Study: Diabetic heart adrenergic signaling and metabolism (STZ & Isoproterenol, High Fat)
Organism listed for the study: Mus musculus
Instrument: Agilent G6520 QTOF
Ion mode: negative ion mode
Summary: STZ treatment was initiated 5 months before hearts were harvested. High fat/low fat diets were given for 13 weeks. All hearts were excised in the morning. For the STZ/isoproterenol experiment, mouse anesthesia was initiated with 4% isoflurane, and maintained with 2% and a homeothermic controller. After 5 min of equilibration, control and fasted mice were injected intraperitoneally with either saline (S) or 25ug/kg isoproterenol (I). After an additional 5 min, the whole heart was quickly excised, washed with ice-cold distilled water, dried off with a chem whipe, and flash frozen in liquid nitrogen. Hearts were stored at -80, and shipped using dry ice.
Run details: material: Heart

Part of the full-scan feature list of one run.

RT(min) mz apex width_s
26.48 644.351 1.5e3 8
26.48 677.352 1.5e3 20
26.48 666.333 1.3e3 19
26.48 626.336 1.2e3 9
26.48 703.372 1.2e3 16
26.48 476.301 1.2e3 13
26.48 633.363 1.2e3 9
26.48 651.358 1.2e3 18
26.48 648.345 1.1e3 16
26.48 628.330 9.3e2 14
26.48 604.317 8.6e2 9
26.48 548.284 8.3e2 7
26.48 588.316 7.7e2 14
26.48 561.305 7.1e2 10
26.50 665.346 1.7e3 12
26.50 657.346 1.6e3 14
26.50 529.294 1.6e3 27
26.50 664.340 1.5e3 15
26.50 574.316 1.4e3 28
26.50 658.340 1.3e3 6
26.50 565.323 1.3e3 21
26.50 527.280 1.3e3 24
26.50 723.368 1.2e3 12
26.50 636.355 1.2e3 15
26.50 605.336 1.2e3 27
26.50 731.366 1.2e3 13
26.50 470.258 1.2e3 31
26.50 623.354 1.1e3 9
26.50 660.352 1.1e3 17
26.50 606.334 1.1e3 9
26.50 706.381 1.0e3 6
26.50 641.330 9.8e2 9
26.50 547.306 9.5e2 15
26.50 648.331 9.4e2 9
26.50 541.289 9.0e2 17
26.50 532.310 9.0e2 13
26.50 549.288 8.9e2 12
26.50 720.365 8.7e2 11
26.50 696.339 8.6e2 11
26.50 602.313 8.3e2 9
26.50 611.322 8.2e2 11
26.50 594.317 8.0e2 9
26.50 744.377 7.9e2 12
26.50 750.376 7.4e2 8
26.50 479.263 7.2e2 11
26.50 556.298 6.9e2 10
26.52 619.345 1.7e3 29
26.52 689.364 1.6e3 19
26.52 446.269 1.6e3 15
26.52 629.350 1.3e3 20
26.52 707.365 1.2e3 14
26.52 695.359 1.2e3 9
26.52 361.192 1.2e3 18
26.52 418.247 1.2e3 56
26.52 593.334 1.1e3 14
26.52 601.317 9.9e2 11
26.52 646.348 9.8e2 23
26.52 772.385 9.8e2 16
26.52 784.407 8.6e2 16
26.52 519.284 8.0e2 13
26.52 640.324 7.8e2 9
26.52 613.319 7.8e2 15
26.52 533.294 7.3e2 14
26.52 572.298 7.2e2 11
26.52 826.424 7.1e2 7
26.53 725.383 1.7e3 13
26.53 681.356 1.6e3 24
26.53 739.372 1.6e3 18
26.53 621.352 1.5e3 15
26.53 656.337 1.5e3 14
26.53 659.354 1.4e3 16
26.53 717.377 1.4e3 12
26.53 684.347 1.3e3 10
26.53 736.368 1.2e3 27
26.53 693.355 1.2e3 24
26.53 642.334 1.2e3 10
26.53 801.397 1.1e3 12
26.53 676.355 1.1e3 10
26.53 589.349 1.1e3 10
26.53 704.369 1.1e3 9
26.53 630.339 1.0e3 21
26.53 719.374 9.7e2 20
26.53 629.336 8.6e2 10
26.53 615.329 7.7e2 8
26.53 347.214 7.3e2 16
26.55 515.288 1.7e3 25
26.55 709.355 1.6e3 29
26.55 698.350 1.6e3 8
26.55 674.365 1.5e3 15
26.55 714.360 1.4e3 20
26.55 505.276 1.4e3 36
26.55 687.362 1.4e3 14
26.55 645.357 1.4e3 27
26.55 783.414 1.3e3 16
26.55 679.360 1.3e3 18
26.55 692.354 1.2e3 9
26.55 655.354 1.2e3 31
26.55 797.399 1.2e3 9
26.55 829.421 1.1e3 7
26.55 474.288 1.1e3 6
